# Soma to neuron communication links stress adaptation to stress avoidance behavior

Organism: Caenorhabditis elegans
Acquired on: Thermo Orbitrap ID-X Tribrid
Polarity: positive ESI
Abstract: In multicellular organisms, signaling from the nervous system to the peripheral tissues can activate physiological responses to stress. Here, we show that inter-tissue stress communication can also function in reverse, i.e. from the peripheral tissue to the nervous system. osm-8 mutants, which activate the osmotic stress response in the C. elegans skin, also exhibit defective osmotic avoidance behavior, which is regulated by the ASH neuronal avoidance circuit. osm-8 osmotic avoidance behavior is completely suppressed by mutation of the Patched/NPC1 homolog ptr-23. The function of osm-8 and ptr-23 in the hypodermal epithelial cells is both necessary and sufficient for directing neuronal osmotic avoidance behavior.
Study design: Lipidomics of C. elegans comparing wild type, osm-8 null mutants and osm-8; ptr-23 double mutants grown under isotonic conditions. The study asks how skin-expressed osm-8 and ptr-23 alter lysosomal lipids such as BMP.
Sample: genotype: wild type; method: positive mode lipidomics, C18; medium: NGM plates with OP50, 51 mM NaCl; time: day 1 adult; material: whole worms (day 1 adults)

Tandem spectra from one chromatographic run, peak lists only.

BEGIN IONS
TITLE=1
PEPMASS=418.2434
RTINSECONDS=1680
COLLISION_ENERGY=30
102.9137 40
99.0439 52
88.1121 100
74.0963 79
59.0603 59
END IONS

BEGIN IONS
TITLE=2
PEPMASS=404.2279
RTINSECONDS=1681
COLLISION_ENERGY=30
115.0761 29
102.9954 26
101.0599 36
99.0442 49
97.0648 28
88.1121 100
END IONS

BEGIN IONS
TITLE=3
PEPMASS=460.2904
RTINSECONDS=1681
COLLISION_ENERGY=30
284.9317 77
155.1087 68
102.1275 100
95.9605 63
END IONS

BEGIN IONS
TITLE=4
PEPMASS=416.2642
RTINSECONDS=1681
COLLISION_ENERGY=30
161.2417 47
123.0799 47
88.6276 51
88.1121 100
67.9455 51
62.5434 45
END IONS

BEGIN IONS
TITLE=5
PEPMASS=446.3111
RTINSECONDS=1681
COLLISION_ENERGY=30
414.3343 26
139.1165 23
123.0809 31
88.1122 100
END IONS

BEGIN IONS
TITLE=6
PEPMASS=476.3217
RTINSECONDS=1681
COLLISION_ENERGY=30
163.2194 61
124.2713 68
123.0806 71
88.4531 67
88.1124 100
58.6374 72
56.2975 62
56.0626 67
END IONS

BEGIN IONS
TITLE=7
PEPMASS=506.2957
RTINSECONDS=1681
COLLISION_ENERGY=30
123.0804 60
99.0442 49
97.0651 68
88.1120 100
69.0231 41
68.0989 34
59.0602 46
END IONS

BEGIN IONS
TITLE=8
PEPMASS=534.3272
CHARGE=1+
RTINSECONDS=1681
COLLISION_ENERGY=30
97.0648 100
64.9294 53
57.0754 54
END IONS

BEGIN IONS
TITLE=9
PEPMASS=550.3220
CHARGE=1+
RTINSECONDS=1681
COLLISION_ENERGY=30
273.0464 83
157.5063 92
116.7262 94
84.0302 100
END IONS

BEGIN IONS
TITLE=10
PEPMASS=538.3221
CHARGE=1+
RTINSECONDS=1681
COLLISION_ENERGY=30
534.8915 100
364.2343 100
356.1117 90
119.1604 84
END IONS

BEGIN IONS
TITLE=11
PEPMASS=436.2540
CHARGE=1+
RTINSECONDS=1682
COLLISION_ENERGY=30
278.2833 63
99.0442 100
88.8901 64
83.9499 60
END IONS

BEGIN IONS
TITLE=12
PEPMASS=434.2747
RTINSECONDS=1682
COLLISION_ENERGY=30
314.3744 46
237.0278 44
141.0920 56
137.0967 48
123.0800 51
113.0596 38
97.0644 73
93.9476 40
88.1120 98
76.9427 41
74.0964 100
END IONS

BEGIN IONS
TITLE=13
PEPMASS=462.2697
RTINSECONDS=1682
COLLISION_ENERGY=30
199.0994 62
99.0442 99
88.1122 100
69.8865 61
END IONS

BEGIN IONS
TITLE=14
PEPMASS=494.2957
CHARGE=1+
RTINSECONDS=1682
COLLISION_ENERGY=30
243.9622 64
237.6142 75
229.3138 75
104.7841 69
97.0644 86
80.6719 72
74.7109 67
59.0605 100
56.6080 77
55.8034 68
END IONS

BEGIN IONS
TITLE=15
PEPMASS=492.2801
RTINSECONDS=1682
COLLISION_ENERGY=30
286.8156 54
146.0594 44
101.0595 53
88.1122 92
74.0963 100
59.0603 74
END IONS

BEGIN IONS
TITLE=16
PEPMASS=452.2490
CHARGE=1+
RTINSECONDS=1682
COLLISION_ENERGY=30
384.0226 90
356.7349 92
193.9751 98
113.0597 100
61.0873 94
END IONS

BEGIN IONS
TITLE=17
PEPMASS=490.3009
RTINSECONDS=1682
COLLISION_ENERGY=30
316.2583 42
294.9775 51
209.1461 39
102.1273 52
88.1116 100
59.0606 51
END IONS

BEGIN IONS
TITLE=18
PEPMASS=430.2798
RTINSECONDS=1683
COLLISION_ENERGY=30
219.1612 29
204.2164 28
97.1131 27
88.1118 100
74.0964 35
59.9105 30
END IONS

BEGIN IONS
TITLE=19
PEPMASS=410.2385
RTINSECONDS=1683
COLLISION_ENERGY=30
212.7650 93
158.2999 100
90.7444 83
72.6766 89
61.7209 88
END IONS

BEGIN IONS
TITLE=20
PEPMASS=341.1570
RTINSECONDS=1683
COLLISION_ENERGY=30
341.1538 66
314.0640 69
209.0781 100
128.0283 60
END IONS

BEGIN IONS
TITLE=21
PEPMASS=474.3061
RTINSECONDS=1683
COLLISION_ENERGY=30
327.6808 56
263.3054 52
158.9642 47
123.0806 78
109.0660 55
88.1120 100
61.0431 51
59.0394 45
END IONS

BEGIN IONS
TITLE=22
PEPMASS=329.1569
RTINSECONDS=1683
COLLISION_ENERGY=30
255.1212 100
179.0943 75
150.9953 73
102.5129 71
61.8415 76
END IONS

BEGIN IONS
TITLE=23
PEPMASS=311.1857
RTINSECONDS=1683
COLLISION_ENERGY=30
136.9059 78
130.0982 76
109.0168 89
89.8832 75
77.0835 100
50.9838 89
END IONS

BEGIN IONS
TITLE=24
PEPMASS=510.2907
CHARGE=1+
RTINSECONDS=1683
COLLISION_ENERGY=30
152.4110 88
146.4096 88
124.5584 97
121.1292 100
69.3558 95
END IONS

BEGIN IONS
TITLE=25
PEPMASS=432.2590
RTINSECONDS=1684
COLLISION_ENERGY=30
208.0974 27
97.0647 30
88.1121 100
80.9426 30
74.0967 52
END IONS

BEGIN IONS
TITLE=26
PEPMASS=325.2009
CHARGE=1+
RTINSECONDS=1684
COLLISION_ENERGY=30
144.5046 100
144.4357 81
123.0798 93
67.6664 87
END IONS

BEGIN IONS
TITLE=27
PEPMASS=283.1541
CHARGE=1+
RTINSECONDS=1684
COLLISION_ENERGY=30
283.1510 66
260.2675 74
107.0770 68
104.9922 100
END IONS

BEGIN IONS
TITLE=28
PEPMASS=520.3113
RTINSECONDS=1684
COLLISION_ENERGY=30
439.3901 50
335.8247 50
88.1121 100
77.0748 43
59.0603 54
END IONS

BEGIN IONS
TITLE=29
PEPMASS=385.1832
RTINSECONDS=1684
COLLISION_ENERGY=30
204.1587 94
191.8945 71
97.0650 93
95.9903 88
88.1121 100
55.8993 89
END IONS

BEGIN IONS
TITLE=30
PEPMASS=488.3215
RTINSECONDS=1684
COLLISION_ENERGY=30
176.8033 55
172.9588 62
101.0596 68
88.1119 100
74.0964 93
59.9197 64
END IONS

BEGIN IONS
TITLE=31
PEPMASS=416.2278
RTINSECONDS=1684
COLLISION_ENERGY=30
335.6759 32
249.9494 33
224.0028 35
88.1121 100
65.0317 34
END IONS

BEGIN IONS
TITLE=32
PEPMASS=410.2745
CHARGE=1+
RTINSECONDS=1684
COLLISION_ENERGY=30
401.7700 80
389.1959 67
192.8600 69
170.8945 67
97.0645 100
END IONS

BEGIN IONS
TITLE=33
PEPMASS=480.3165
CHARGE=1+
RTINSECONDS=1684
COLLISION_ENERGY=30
368.0687 77
312.3483 90
248.8522 77
97.0654 100
93.9661 91
68.9755 74
END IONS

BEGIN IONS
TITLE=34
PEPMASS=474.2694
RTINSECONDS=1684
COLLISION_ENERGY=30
394.6522 59
247.7946 53
88.1118 100
67.0586 63
52.0710 49
50.9319 47
END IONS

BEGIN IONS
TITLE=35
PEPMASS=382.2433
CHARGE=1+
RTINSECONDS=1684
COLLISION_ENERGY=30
268.6649 90
121.7537 98
86.9561 92
82.4867 100
70.5513 95
61.4992 83
51.0695 85
50.3400 97
END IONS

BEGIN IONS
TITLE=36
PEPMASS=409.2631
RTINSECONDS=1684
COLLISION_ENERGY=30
369.3166 100
220.2043 77
END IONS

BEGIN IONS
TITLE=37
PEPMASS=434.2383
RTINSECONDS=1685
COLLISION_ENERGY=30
181.1340 40
113.0592 52
97.0649 53
88.1121 100
83.9540 42
59.0603 69
END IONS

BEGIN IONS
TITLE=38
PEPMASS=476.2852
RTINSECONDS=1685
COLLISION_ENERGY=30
113.0592 43
88.1121 100
74.0960 46
63.9036 42
END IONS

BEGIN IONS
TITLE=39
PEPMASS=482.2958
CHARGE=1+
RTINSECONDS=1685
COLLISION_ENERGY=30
452.6765 81
185.0752 84
111.0800 91
76.0809 100
75.9447 82
70.0989 95
60.9185 89
END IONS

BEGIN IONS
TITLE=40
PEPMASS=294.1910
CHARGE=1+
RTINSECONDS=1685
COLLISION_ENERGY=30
283.1265 87
248.5224 89
118.4672 85
115.3285 100
80.6389 87
64.1651 90
54.3863 76
52.0028 97
50.7655 90
END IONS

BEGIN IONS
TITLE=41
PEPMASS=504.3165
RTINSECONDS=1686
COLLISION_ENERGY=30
441.6866 55
430.8586 59
240.2246 70
200.2036 51
113.0593 56
95.0857 67
88.1118 100
74.0971 57
59.0599 71
END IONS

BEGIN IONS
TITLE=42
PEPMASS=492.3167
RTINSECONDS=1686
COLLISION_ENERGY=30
402.7711 48
368.0061 57
140.9716 47
134.9068 45
123.0803 60
97.0651 100
74.0965 59
59.0602 65
56.0390 42
END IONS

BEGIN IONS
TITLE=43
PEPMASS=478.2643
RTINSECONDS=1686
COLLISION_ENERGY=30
426.6854 73
357.6568 79
211.8118 73
189.2392 61
135.8892 64
131.0713 74
97.0650 100
88.1122 98
75.9810 60
74.0971 65
59.0604 65
57.8885 63
END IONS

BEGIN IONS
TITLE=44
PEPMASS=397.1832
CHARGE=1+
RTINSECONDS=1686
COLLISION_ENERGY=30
268.8006 100
163.8718 80
134.9987 94
99.1196 80
59.0603 100
END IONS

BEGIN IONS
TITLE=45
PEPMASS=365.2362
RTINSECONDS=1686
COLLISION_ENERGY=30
92.1127 85
85.0558 66
78.6642 61
59.0606 100
56.2089 73
END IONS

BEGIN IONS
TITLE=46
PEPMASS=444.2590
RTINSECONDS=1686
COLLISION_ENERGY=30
332.3389 62
194.9662 60
164.9608 58
88.1121 100
END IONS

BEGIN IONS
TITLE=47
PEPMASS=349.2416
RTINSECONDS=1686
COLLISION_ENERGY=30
106.5582 84
81.2176 100
62.3475 70
59.2072 69
58.4893 74
END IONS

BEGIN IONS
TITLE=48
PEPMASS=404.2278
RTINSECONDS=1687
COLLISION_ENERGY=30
380.8726 42
186.0579 40
131.9345 41
97.0651 43
96.1172 46
88.1120 100
62.9637 42
END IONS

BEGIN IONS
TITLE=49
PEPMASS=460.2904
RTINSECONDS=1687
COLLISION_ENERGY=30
126.4045 39
119.0856 54
88.1119 100
52.8031 31
52.0283 32
END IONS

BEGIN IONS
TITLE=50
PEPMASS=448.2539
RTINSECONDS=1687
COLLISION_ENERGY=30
244.8149 18
99.0441 23
97.0647 45
88.1119 100
END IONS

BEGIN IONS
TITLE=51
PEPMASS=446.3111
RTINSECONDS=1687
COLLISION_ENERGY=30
97.0650 51
93.0779 49
89.8598 45
88.1123 100
68.0383 45
END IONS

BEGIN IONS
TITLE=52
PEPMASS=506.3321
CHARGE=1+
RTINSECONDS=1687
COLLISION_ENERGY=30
437.0911 38
236.0971 45
123.0809 78
101.8962 40
99.0447 44
97.0647 58
88.1121 100
END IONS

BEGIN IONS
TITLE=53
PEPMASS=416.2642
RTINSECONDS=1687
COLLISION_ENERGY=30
319.7916 37
120.9973 36
106.8663 35
100.9862 32
88.1122 100
END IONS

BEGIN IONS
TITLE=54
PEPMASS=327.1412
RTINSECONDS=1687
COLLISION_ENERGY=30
283.4013 100
121.2035 91
106.5371 85
68.7676 82
66.2971 86
59.6661 85
56.6762 90
51.4091 90
END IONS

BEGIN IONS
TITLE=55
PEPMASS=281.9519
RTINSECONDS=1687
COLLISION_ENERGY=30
128.8786 19
104.9924 100
63.9636 16
END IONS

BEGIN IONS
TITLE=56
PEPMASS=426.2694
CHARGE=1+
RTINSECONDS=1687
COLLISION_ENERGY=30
342.7894 94
338.6986 96
313.9821 100
293.1709 85
97.0644 92
63.0314 97
END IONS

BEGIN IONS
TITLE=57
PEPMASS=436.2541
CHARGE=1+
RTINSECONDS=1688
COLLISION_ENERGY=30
181.8966 97
123.0811 83
101.9704 83
74.0966 100
END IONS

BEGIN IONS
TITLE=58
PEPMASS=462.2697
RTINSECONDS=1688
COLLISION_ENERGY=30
308.0465 50
168.0940 43
142.1618 43
88.1119 100
77.0312 55
END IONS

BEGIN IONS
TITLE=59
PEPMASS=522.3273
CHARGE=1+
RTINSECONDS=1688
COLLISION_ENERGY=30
218.1865 98
123.0806 95
99.0446 85
88.1120 100
END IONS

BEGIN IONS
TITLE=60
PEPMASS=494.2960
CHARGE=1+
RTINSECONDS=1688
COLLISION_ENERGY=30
191.8470 83
122.1089 96
99.0441 100
97.0648 93
END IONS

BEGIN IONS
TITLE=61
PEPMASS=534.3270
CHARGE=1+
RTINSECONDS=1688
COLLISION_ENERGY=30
418.4336 73
213.1561 88
164.8303 99
59.0605 100
END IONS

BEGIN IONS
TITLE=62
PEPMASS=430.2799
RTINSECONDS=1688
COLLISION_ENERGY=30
380.7226 34
172.9277 31
88.1121 100
78.0462 28
65.9425 34
END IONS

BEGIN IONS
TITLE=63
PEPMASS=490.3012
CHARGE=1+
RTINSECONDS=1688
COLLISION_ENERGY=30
469.0060 42
396.8959 35
364.0169 31
297.7616 38
212.9999 32
188.1503 32
97.0646 35
88.1121 100
84.8940 34
END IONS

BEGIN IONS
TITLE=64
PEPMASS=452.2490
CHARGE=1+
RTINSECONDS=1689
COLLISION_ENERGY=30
231.5223 100
147.3504 92
124.1476 96
100.9047 82
95.5983 83
86.3290 89
END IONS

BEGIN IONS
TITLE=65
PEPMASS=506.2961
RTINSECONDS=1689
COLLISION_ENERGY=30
441.4013 48
123.0803 48
97.0644 69
88.1121 100
END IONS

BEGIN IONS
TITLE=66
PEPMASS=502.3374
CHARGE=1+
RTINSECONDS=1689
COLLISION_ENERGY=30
210.0318 48
177.8178 47
107.0315 44
102.0248 44
88.1119 100
58.9828 54
END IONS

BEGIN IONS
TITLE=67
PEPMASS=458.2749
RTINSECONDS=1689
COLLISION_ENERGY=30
88.1119 100
87.0632 61
74.0962 74
59.0604 57
END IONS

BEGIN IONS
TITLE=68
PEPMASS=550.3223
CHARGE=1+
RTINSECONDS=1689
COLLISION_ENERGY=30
325.7786 98
183.3016 89
134.9769 87
97.5061 99
81.9728 93
64.5125 92
64.1368 100
63.4184 100
59.5677 87
END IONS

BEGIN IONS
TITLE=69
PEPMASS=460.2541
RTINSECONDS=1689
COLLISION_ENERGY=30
303.1373 41
176.8724 48
102.1276 43
88.1121 100
74.8794 42
END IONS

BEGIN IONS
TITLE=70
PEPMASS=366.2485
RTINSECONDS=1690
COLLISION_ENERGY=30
295.6071 98
119.2293 91
71.9877 100
END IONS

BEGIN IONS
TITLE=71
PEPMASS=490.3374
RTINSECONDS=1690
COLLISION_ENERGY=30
343.9130 30
255.9215 30
241.2006 27
123.0795 45
118.8577 29
88.1121 100
END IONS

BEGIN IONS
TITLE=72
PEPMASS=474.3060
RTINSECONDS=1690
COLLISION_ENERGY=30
379.2182 45
233.8500 43
123.0803 72
94.0442 45
88.1120 100
83.9048 42
79.0745 47
72.9377 37
END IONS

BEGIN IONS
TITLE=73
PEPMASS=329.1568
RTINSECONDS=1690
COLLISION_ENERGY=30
329.1558 100
214.4253 71
192.4447 62
169.9840 70
113.0378 73
64.5550 65
59.7540 63
END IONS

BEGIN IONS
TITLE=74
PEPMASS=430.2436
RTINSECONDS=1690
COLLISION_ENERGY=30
236.8055 35
235.1289 37
158.9084 35
102.1187 33
88.1119 100
58.0479 34
END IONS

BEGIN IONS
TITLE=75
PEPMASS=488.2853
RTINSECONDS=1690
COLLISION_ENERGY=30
336.7760 48
186.9630 39
121.0407 37
88.1123 100
END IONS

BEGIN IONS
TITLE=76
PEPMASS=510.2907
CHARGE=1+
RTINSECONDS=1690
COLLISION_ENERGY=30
374.2220 82
229.9967 85
205.9030 100
65.0476 77
END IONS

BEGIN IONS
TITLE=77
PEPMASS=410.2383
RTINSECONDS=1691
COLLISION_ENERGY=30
309.6833 88
307.3574 98
203.8174 83
97.0647 100
END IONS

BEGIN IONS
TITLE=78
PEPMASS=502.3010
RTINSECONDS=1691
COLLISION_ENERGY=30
218.7525 42
123.0815 48
102.1276 67
88.1122 100
56.9570 40
END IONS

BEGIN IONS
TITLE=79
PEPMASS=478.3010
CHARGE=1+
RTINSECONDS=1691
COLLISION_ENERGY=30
237.9552 60
233.2127 82
97.0648 86
93.0062 70
88.1115 100
END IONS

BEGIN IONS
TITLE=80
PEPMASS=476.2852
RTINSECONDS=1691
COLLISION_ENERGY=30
98.0989 51
92.8688 52
88.1119 100
59.0606 64
END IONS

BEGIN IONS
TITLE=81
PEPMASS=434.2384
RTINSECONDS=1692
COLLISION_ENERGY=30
203.7859 48
169.0868 52
109.0648 56
97.0649 61
88.1123 99
79.0002 46
74.0962 100
END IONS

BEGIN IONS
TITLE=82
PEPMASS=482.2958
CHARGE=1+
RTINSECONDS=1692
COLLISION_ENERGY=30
131.7942 99
58.1737 100
END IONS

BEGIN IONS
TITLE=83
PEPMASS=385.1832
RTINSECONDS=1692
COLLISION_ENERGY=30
123.0420 77
109.0647 100
97.0645 61
88.1122 76
59.0602 66
END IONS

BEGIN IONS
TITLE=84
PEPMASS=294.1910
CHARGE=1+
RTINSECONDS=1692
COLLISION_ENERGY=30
253.6889 91
207.3525 93
169.7485 95
159.1185 100
89.3275 94
65.6180 97
59.3650 96
END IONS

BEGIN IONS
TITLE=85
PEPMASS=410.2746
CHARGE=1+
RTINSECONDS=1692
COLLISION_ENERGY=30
308.9742 90
301.3976 92
230.0031 93
180.0065 85
146.3267 90
118.7541 100
86.7534 100
70.7580 88
68.3355 90
64.7822 93
END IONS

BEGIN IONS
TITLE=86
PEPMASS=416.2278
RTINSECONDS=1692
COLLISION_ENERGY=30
225.3680 26
179.2132 29
165.6163 31
105.2076 25
100.1982 26
88.1119 100
73.0965 24
69.6725 26
61.4132 25
END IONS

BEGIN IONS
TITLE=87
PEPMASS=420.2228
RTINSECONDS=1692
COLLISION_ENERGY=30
153.0265 80
141.1668 70
99.0442 100
97.0648 90
END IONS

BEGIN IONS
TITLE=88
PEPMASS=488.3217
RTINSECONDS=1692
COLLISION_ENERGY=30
469.8204 34
418.6852 37
337.6557 37
287.7945 36
167.1332 34
126.0166 33
123.0811 43
102.1281 45
88.1118 100
59.0604 50
END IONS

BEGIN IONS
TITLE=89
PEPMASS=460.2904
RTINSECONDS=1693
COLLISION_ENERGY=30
157.1605 53
119.0851 62
102.1274 53
88.1118 100
74.0961 53
59.0606 62
END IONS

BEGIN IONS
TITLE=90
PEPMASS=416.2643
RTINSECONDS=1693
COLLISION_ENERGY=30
213.9557 48
162.8774 44
93.6463 46
88.1118 100
86.8231 44
74.4164 46
69.1935 50
55.1433 45
END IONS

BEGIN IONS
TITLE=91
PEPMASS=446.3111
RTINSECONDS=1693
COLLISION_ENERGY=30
314.1088 30
88.1121 100
74.0960 30
74.0602 35
59.0604 30
END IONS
